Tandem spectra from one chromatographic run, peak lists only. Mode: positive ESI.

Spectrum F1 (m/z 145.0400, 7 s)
84.9598|999; 102.9703|251; 120.9809|126; 121.9662|148; 122.0193|389

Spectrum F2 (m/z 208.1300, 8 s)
58.0655|42; 84.9598|999; 102.9705|220; 107.0491|64; 120.9804|64; 125.1560|45; 125.9861|166; 143.9971|400; 144.9610|40; 149.0598|684; 167.9764|57; 174.9861|44; 184.9693|161; 185.9878|143; 203.9386|63; 208.1336|540

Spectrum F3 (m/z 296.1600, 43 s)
70.0654|405; 72.0809|98; 84.0444|28; 84.0809|408; 86.0965|144; 107.0490|29; 110.0710|64; 112.0867|74; 113.0709|77; 120.0808|331; 121.0843|59; 122.0709|79; 129.1022|103; 130.0862|148; 140.0692|33; 149.1074|111; 161.1076|238; 163.1228|107; 170.0808|74; 183.0744|306; 197.0896|271; 218.1179|70; 232.9285|30; 261.1228|34; 277.1654|105; 278.1491|594; 279.1526|28; 296.1575|999

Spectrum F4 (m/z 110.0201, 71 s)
56.9653|90; 77.9989|52; 79.0181|122; 87.0041|999; 88.0232|94; 96.0093|142

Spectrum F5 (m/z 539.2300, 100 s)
70.0655|139; 218.9873|73; 226.7628|66; 312.1856|69; 539.2300|999

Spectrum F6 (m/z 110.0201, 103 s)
56.9653|92; 77.9989|50; 79.0181|143; 86.0064|40; 87.0041|999; 88.0232|90; 96.0094|140

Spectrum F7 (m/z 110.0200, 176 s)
56.9653|74; 77.9989|56; 79.0181|80; 87.0042|999; 88.0232|58; 96.0094|121

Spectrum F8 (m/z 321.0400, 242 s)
130.0413|40; 137.0598|137; 143.0492|63; 147.0434|37; 158.9763|917; 160.0524|58; 162.0676|632; 175.0754|601; 176.0786|47; 196.9919|103; 226.0539|58; 238.0535|76; 254.0496|128; 261.0232|85; 273.0230|102; 289.0178|237; 291.0337|78; 321.0442|999

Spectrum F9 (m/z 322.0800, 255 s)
107.0492|137; 145.0649|272; 158.9765|956; 196.9920|42; 238.0545|82; 273.0231|167; 291.0336|999; 292.0368|90

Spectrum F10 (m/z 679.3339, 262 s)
89.0598|98; 124.0755|71; 133.0859|41; 166.0863|183; 192.1020|999; 193.1056|63; 204.1019|99; 218.0822|64; 220.0970|131; 248.0917|44; 264.0868|181; 291.1694|77; 301.1542|247; 317.1859|162; 343.1646|147; 389.1711|156

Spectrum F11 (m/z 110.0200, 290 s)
77.9989|58; 87.0042|999; 88.0043|48; 96.0093|109

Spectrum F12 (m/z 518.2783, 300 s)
81.0703|50; 89.0597|59; 142.9385|68; 151.0755|999; 165.0921|46; 177.0910|269; 191.1069|852; 205.1232|534; 231.0328|336; 385.2729|232; 403.2850|229; 421.2931|44; 461.0779|44; 511.4720|42

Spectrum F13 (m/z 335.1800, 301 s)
90.9767|185; 215.9323|148; 317.2596|999; 335.1823|520

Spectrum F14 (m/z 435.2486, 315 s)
90.9767|697; 94.9221|44; 105.0697|50; 125.9681|45; 152.8546|47; 220.9353|450; 279.1440|45; 288.9228|71; 352.6683|52; 435.2472|999

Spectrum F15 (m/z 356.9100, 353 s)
90.9767|999; 220.9349|554; 288.9218|189

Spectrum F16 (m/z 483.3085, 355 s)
64.9778|23; 65.0109|9; 78.0338|9; 80.9481|9; 83.0861|8; 90.9768|25; 140.0683|24; 165.0909|10; 222.1008|10; 333.2410|172; 334.2413|18; 399.4111|11; 483.3080|999

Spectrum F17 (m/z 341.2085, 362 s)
62.0605|132; 72.9032|57; 75.8926|56; 80.9483|71; 90.9768|270; 170.9575|70; 187.9371|75; 341.2097|999

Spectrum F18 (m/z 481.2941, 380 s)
64.9781|25; 81.0705|27; 90.9766|138; 111.0643|26; 158.9639|37; 165.0915|216; 166.0940|111; 167.2137|26; 445.8873|32; 481.2923|999

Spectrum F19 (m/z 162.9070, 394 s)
53.9252|416; 88.0389|676; 105.0333|674; 113.9634|605; 116.0530|999; 117.9799|717; 120.0119|642; 122.0714|642; 135.0668|595; 135.0919|496; 139.9818|917; 140.0298|687; 160.1075|505

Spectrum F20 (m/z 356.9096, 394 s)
90.9767|999; 220.9346|577; 288.9214|210

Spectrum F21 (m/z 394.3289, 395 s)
86.0965|59; 90.9767|57; 105.0347|38; 132.1022|42; 227.2460|41; 232.1310|45; 274.0409|43; 309.0141|39; 335.1733|44; 394.3285|999

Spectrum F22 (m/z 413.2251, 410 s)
151.0756|139; 345.2381|999; 346.2413|118

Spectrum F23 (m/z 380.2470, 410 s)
80.9480|98; 89.0597|84; 133.0860|47; 195.1237|83; 321.2102|408; 322.2136|51; 339.2212|999; 340.2239|133; 357.2318|543; 358.2350|68; 375.2412|67

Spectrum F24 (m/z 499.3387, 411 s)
335.2559|385; 336.2589|105; 358.1551|26; 481.3274|186; 499.3347|999

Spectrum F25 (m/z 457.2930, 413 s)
66.9737|103; 90.9766|247; 103.8907|98; 184.8893|735; 188.8676|102; 252.8754|137; 321.2764|999; 322.2793|249; 453.4861|119

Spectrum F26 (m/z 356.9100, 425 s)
90.9767|999; 220.9350|657; 288.9214|229

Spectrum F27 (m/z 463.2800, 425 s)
62.9824|61; 81.0701|81; 81.9138|48; 90.9769|182; 129.9880|79; 135.1145|47; 140.0118|42; 158.9272|41; 164.0840|97; 165.0914|999; 166.0950|68; 167.0705|50; 205.1231|68; 235.0485|47; 285.7633|45; 427.3525|69; 444.3621|106; 463.2823|431

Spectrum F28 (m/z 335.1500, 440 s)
52.9219|49; 76.0199|49; 90.9768|350; 140.9846|126; 155.0008|74; 157.0164|212; 158.9644|134; 167.0376|76; 169.0160|132; 170.9951|107; 174.9898|445; 175.9891|62; 181.0149|56; 183.0316|112; 185.0113|300; 189.0058|999; 199.0262|67; 201.0064|100; 203.0222|257; 209.0102|83; 223.0251|114; 225.0427|435; 279.0888|254; 335.1543|77

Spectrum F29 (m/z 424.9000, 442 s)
90.9767|999; 220.9349|558; 288.9212|244

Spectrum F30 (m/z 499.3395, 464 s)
90.9767|230; 158.9643|179; 226.9518|160; 499.3395|999

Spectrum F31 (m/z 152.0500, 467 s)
58.0656|64; 59.0734|105; 78.9990|82; 87.0040|40; 88.0043|999; 89.0020|185; 97.0096|730; 98.0072|118; 100.0142|214; 106.0149|52; 111.0203|172; 112.0181|43; 115.9642|204; 117.9596|52; 133.9745|157; 138.9800|104; 152.0473|417

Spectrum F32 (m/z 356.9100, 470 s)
71.0721|55; 71.9795|57; 72.0882|48; 90.0552|52; 90.9768|999; 128.9650|54; 142.1420|58; 176.2034|58; 220.9345|680; 288.9216|255; 309.9020|77

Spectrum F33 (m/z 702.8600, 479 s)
79.0820|46; 89.0601|75; 90.9768|397; 102.8875|43; 158.9644|619; 226.9516|999; 362.9275|54; 365.9324|56; 386.4019|48

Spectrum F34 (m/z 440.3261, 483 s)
90.9767|239; 107.1337|15; 129.9870|24; 158.0338|158; 158.9640|104; 175.9907|18; 305.2802|33; 363.2620|18; 423.0222|20; 427.4054|19; 440.3260|999

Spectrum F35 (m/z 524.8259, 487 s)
57.0381|40; 60.0428|44; 76.9596|46; 184.8889|999; 226.8214|53; 252.8763|708; 320.8633|332; 352.9134|63; 372.8800|56

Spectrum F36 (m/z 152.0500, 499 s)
58.0657|133; 59.0734|256; 78.9988|44; 88.0043|999; 89.0020|178; 97.0096|859; 98.0073|74; 100.0139|267; 106.0145|40; 109.0193|64; 111.0202|131; 112.0178|56; 115.9641|305; 117.9594|55; 133.9747|125; 138.9802|65; 152.0474|806

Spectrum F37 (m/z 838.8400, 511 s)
60.9843|54; 65.0303|56; 71.9607|69; 90.9716|59; 90.9767|352; 158.9641|508; 226.9514|999; 297.2512|77; 362.9258|97

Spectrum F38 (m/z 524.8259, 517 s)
184.8891|999; 252.8767|812; 320.8623|420; 381.1143|66; 442.4684|62; 469.3507|70

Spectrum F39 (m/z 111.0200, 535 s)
69.0451|43; 70.0656|198; 87.0042|217; 88.0043|999; 89.0022|185; 96.0099|44; 97.0096|821; 98.0074|199

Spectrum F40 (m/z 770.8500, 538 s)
90.9767|495; 158.9644|553; 186.7775|44; 209.8036|44; 226.9517|999; 362.9266|182; 496.8197|48; 563.0867|50

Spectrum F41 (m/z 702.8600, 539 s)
59.0495|73; 90.9766|504; 158.9640|512; 226.9514|999; 297.9684|42; 362.9270|164; 484.1077|49

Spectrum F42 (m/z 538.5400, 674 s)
90.9767|91; 129.9877|190; 265.9630|132; 281.2941|406; 282.2776|999; 283.2817|375; 299.3054|321; 300.3081|85

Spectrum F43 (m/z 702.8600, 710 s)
90.9767|473; 158.9642|551; 226.9517|999; 362.9267|148

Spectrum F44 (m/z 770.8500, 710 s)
90.9767|471; 158.9642|534; 226.9517|999; 362.9266|147; 430.9141|65

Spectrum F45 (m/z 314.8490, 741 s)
51.0294|56; 83.0301|62; 84.9596|144; 105.0336|96; 149.0597|999; 191.8816|105; 192.9108|117; 194.9095|87; 235.8707|321; 250.8997|161; 263.8648|338; 267.8957|601; 290.9127|367

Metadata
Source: Homo sapiens
MS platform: Q Exactive
Preparation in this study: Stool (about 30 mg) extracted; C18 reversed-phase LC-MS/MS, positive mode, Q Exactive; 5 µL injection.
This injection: clinical group: inflammatory bowel disease; material: feces; method: C18 reversed-phase, positive mode, Q Exactive
Dataset: SEED - Hyperbaric
